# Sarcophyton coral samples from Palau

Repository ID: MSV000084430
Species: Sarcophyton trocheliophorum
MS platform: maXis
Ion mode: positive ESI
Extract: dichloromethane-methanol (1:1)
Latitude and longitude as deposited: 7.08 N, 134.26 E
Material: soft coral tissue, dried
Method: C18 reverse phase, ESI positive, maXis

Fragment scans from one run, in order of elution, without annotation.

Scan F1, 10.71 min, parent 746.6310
- 108.054: 2
- 109.070: 2
- 135.087: 2
- 161.108: 4
- 182.055: 25
- 183.060: 3
- 184.048: 5
- 257.222: 2
- 311.261: 2
- 347.241: 2
- 349.185: 2
- 369.341: 2
- 375.245: 5
- 381.344: 3
- 383.360: 4
- 384.379: 2
- 691.519: 2
- 743.589: 18
- 744.053: 2
- 744.521: 2
- 744.600: 11
- 746.630: 100

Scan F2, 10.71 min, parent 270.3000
- 79.017: 3
- 102.094: 7
- 105.035: 5
- 107.055: 3
- 157.078: 3
- 159.098: 3
- 186.199: 37
- 187.201: 5
- 226.233: 24
- 230.126: 6
- 254.232: 5
- 270.299: 100

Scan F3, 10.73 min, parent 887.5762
- 531.235: 11
- 532.236: 5
- 548.243: 4
- 549.250: 6
- 550.252: 3
- 559.231: 8
- 560.234: 2
- 561.250: 2
- 590.247: 3
- 591.258: 100
- 592.264: 41
- 593.265: 12
- 597.443: 2
- 608.267: 12
- 609.272: 50
- 610.273: 18
- 611.276: 4
- 869.570: 10
- 870.561: 7
- 884.794: 2
- 885.700: 2
- 887.576: 24

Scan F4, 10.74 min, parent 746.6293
- 93.036: 1
- 121.069: 2
- 147.092: 3
- 161.105: 3
- 182.055: 24
- 184.049: 4
- 217.177: 2
- 255.197: 2
- 347.244: 2
- 349.188: 2
- 369.338: 3
- 375.246: 5
- 383.358: 4
- 395.358: 2
- 433.285: 1
- 447.279: 1
- 609.483: 2
- 726.582: 1
- 730.571: 1
- 743.594: 18
- 744.607: 9
- 746.631: 100

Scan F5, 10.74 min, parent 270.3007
- 102.094: 4
- 135.092: 2
- 142.134: 2
- 184.183: 7
- 186.199: 29
- 187.073: 2
- 187.202: 5
- 204.045: 3
- 226.233: 18
- 227.238: 2
- 268.244: 5
- 270.300: 100

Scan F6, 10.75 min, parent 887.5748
- 515.244: 2
- 531.236: 14
- 532.244: 4
- 548.241: 4
- 549.248: 8
- 550.246: 2
- 558.222: 2
- 559.236: 8
- 560.241: 3
- 591.260: 100
- 592.265: 47
- 593.264: 8
- 594.272: 3
- 608.262: 17
- 609.270: 52
- 610.275: 20
- 611.281: 5
- 869.562: 12
- 870.563: 7
- 871.562: 2
- 885.564: 2
- 887.577: 27

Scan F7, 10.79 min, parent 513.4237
- 123.013: 3
- 228.208: 3
- 256.246: 25
- 257.252: 9
- 272.282: 3
- 274.255: 4
- 283.250: 28
- 284.252: 8
- 356.380: 11
- 510.590: 7
- 511.591: 4
- 513.424: 100

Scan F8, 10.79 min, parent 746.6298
- 135.089: 2
- 147.089: 2
- 149.106: 3
- 161.108: 4
- 182.055: 28
- 183.058: 3
- 184.051: 9
- 347.242: 2
- 366.265: 2
- 369.344: 4
- 375.240: 12
- 376.242: 2
- 377.233: 2
- 383.359: 7
- 384.361: 2
- 605.527: 1
- 643.485: 2
- 685.473: 2
- 743.596: 17
- 744.461: 2
- 744.600: 15
- 746.630: 100

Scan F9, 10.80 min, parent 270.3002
- 102.095: 2
- 128.116: 2
- 142.132: 2
- 149.059: 3
- 173.112: 3
- 184.183: 3
- 186.200: 30
- 187.202: 6
- 189.093: 4
- 226.234: 27
- 227.237: 5
- 230.122: 5
- 231.104: 2
- 256.260: 2
- 270.300: 100

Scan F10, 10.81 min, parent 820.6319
- 113.102: 1
- 128.116: 1
- 184.051: 1
- 635.540: 1
- 640.551: 1
- 753.553: 1
- 754.556: 1
- 759.537: 2
- 816.646: 1
- 817.576: 1
- 817.657: 1
- 818.604: 2
- 818.674: 1
- 820.631: 100

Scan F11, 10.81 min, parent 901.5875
- 515.244: 2
- 531.233: 11
- 532.246: 3
- 559.231: 8
- 560.245: 3
- 563.263: 12
- 564.269: 4
- 565.262: 2
- 590.251: 2
- 591.260: 100
- 592.261: 40
- 593.264: 10
- 619.296: 2
- 622.281: 9
- 623.284: 25
- 624.286: 11
- 625.271: 5
- 869.565: 17
- 870.566: 10
- 871.571: 3
- 898.602: 3
- 901.590: 31

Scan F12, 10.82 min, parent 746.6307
- 135.089: 2
- 149.106: 2
- 161.109: 2
- 182.056: 26
- 183.055: 2
- 184.050: 8
- 347.249: 2
- 369.332: 3
- 375.241: 24
- 376.243: 3
- 381.340: 2
- 383.359: 3
- 433.304: 2
- 447.278: 3
- 565.433: 2
- 605.532: 2
- 606.544: 2
- 607.554: 5
- 743.595: 25
- 744.512: 2
- 744.605: 21
- 746.629: 100

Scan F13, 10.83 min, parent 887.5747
- 503.241: 1
- 515.242: 1
- 531.236: 12
- 532.240: 4
- 548.239: 3
- 549.246: 8
- 550.251: 3
- 559.233: 9
- 560.236: 4
- 590.251: 2
- 591.260: 100
- 592.263: 41
- 593.266: 8
- 608.263: 13
- 609.270: 47
- 610.274: 18
- 611.276: 4
- 820.635: 1
- 869.563: 12
- 870.568: 8
- 871.571: 2
- 887.574: 27

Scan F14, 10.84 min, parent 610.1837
- 73.009: 8
- 147.038: 5
- 149.019: 16
- 167.031: 12
- 221.065: 22
- 222.066: 5
- 239.077: 36
- 240.079: 10
- 266.983: 11
- 281.035: 18
- 284.996: 29
- 285.996: 9
- 286.993: 6
- 299.048: 34
- 300.048: 8
- 344.965: 7
- 355.059: 100
- 356.060: 35
- 357.057: 19
- 400.975: 10
- 415.031: 8
- 418.989: 13

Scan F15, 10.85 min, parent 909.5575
- 537.225: 22
- 538.226: 12
- 539.236: 4
- 555.235: 18
- 556.231: 6
- 569.252: 3
- 581.218: 14
- 582.220: 6
- 587.264: 17
- 588.259: 7
- 609.234: 4
- 610.239: 3
- 613.241: 17
- 614.247: 7
- 627.237: 3
- 628.236: 7
- 629.234: 17
- 630.244: 5
- 631.251: 100
- 632.254: 43
- 633.264: 13
- 909.555: 88

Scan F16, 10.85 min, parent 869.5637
- 215.158: 2
- 228.166: 2
- 241.138: 2
- 418.291: 1
- 531.243: 2
- 533.252: 3
- 534.244: 2
- 590.206: 3
- 591.261: 55
- 592.268: 24
- 593.276: 20
- 594.268: 6
- 595.278: 2
- 685.618: 1
- 848.661: 2
- 866.659: 2
- 866.716: 3
- 867.568: 2
- 867.619: 3
- 867.700: 4
- 867.836: 2
- 869.564: 100

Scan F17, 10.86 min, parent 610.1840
- 73.009: 7
- 147.039: 6
- 149.018: 15
- 167.031: 13
- 221.065: 22
- 222.066: 6
- 239.077: 33
- 240.078: 7
- 266.984: 13
- 281.037: 12
- 284.995: 35
- 285.996: 9
- 286.993: 5
- 299.048: 36
- 300.049: 10
- 344.965: 6
- 355.059: 100
- 356.060: 32
- 357.057: 17
- 400.977: 9
- 415.031: 9
- 418.989: 11

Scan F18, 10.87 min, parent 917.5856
- 551.190: 2
- 551.263: 100
- 552.269: 65
- 553.269: 18
- 554.277: 2
- 578.248: 2
- 579.258: 5
- 580.258: 2
- 606.251: 2
- 607.250: 5
- 608.256: 4
- 638.275: 5
- 639.281: 49
- 640.284: 22
- 641.277: 6
- 642.287: 2
- 830.575: 14
- 831.578: 8
- 832.586: 2
- 885.563: 3
- 886.558: 3
- 917.583: 62

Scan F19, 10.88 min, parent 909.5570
- 511.243: 5
- 514.238: 4
- 537.223: 24
- 538.230: 12
- 555.236: 17
- 556.241: 10
- 557.231: 3
- 571.241: 3
- 572.240: 3
- 581.215: 20
- 582.225: 9
- 583.230: 3
- 587.260: 15
- 588.268: 8
- 599.228: 3
- 613.242: 21
- 614.249: 8
- 629.229: 8
- 631.253: 100
- 632.256: 41
- 633.261: 8
- 909.555: 83

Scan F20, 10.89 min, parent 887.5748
- 503.241: 2
- 515.243: 2
- 531.237: 14
- 532.237: 4
- 548.241: 4
- 549.247: 9
- 550.251: 3
- 559.233: 9
- 560.236: 4
- 575.269: 2
- 590.254: 3
- 591.259: 100
- 592.263: 44
- 593.266: 9
- 608.262: 14
- 609.271: 53
- 610.273: 20
- 611.277: 4
- 869.562: 11
- 870.566: 8
- 871.575: 2
- 887.575: 26

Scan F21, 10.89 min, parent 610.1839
- 73.010: 9
- 147.039: 8
- 149.018: 16
- 167.031: 21
- 221.066: 22
- 239.077: 40
- 240.077: 6
- 266.982: 20
- 281.037: 14
- 284.995: 42
- 285.994: 7
- 299.046: 33
- 300.051: 13
- 301.045: 6
- 344.966: 8
- 355.059: 100
- 356.060: 34
- 357.059: 21
- 400.978: 17
- 415.030: 9
- 418.989: 13
- 608.670: 12

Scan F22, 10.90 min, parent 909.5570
- 511.250: 2
- 537.224: 22
- 538.230: 8
- 555.236: 25
- 556.237: 9
- 572.227: 2
- 581.213: 18
- 582.214: 6
- 583.223: 3
- 587.262: 15
- 588.262: 4
- 589.266: 2
- 599.227: 3
- 613.242: 18
- 614.244: 6
- 629.228: 6
- 631.253: 100
- 632.258: 36
- 633.259: 7
- 634.265: 2
- 907.728: 2
- 909.556: 85

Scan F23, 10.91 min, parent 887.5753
- 503.237: 1
- 515.241: 2
- 531.237: 13
- 532.238: 4
- 548.242: 3
- 549.247: 8
- 550.253: 3
- 559.233: 9
- 560.237: 4
- 590.252: 2
- 591.259: 100
- 592.263: 43
- 593.266: 9
- 594.268: 1
- 608.263: 16
- 609.271: 46
- 610.274: 18
- 611.276: 5
- 869.562: 11
- 870.567: 7
- 871.575: 2
- 887.573: 25

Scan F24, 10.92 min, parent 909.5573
- 537.223: 21
- 538.225: 10
- 539.227: 3
- 541.250: 2
- 555.237: 25
- 556.241: 7
- 571.233: 2
- 572.229: 2
- 581.216: 16
- 582.216: 6
- 587.260: 18
- 588.263: 5
- 599.222: 3
- 613.239: 12
- 614.246: 7
- 628.239: 2
- 629.240: 4
- 631.253: 100
- 632.259: 41
- 633.260: 9
- 634.255: 3
- 909.556: 82

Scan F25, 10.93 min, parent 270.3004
- 102.095: 3
- 173.115: 2
- 186.200: 42
- 226.235: 17
- 227.239: 3
- 256.248: 2
- 268.155: 2
- 270.300: 100

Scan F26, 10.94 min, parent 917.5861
- 503.240: 7
- 504.242: 5
- 521.249: 6
- 551.265: 7
- 552.275: 23
- 553.275: 5
- 565.244: 14
- 566.245: 6
- 579.260: 43
- 580.267: 17
- 606.249: 11
- 607.254: 27
- 608.258: 11
- 639.280: 67
- 640.286: 31
- 641.291: 7
- 799.559: 8
- 800.555: 5
- 885.559: 50
- 886.558: 30
- 887.562: 9
- 917.586: 100

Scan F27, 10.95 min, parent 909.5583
- 513.229: 3
- 537.227: 29
- 538.222: 10
- 539.249: 3
- 555.235: 26
- 556.240: 13
- 569.250: 4
- 571.262: 4
- 581.217: 25
- 582.220: 11
- 587.259: 11
- 588.262: 8
- 599.230: 4
- 613.241: 26
- 614.243: 7
- 629.237: 6
- 630.231: 6
- 631.255: 100
- 632.257: 36
- 633.256: 10
- 907.696: 6
- 909.557: 94

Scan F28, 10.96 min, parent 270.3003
- 70.037: 2
- 102.096: 2
- 184.183: 9
- 186.199: 44
- 187.204: 3
- 212.219: 2
- 226.234: 14
- 268.243: 3
- 270.299: 100

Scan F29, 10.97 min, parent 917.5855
- 503.240: 10
- 521.252: 7
- 552.270: 14
- 553.274: 5
- 565.244: 14
- 566.246: 6
- 579.258: 43
- 580.263: 22
- 581.269: 5
- 606.248: 8
- 607.254: 30
- 608.260: 12
- 639.282: 72
- 640.285: 29
- 641.288: 7
- 799.557: 9
- 800.559: 5
- 858.575: 4
- 885.558: 46
- 886.563: 25
- 887.566: 10
- 917.585: 100

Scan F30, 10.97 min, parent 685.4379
- 682.601: 1
- 685.437: 100
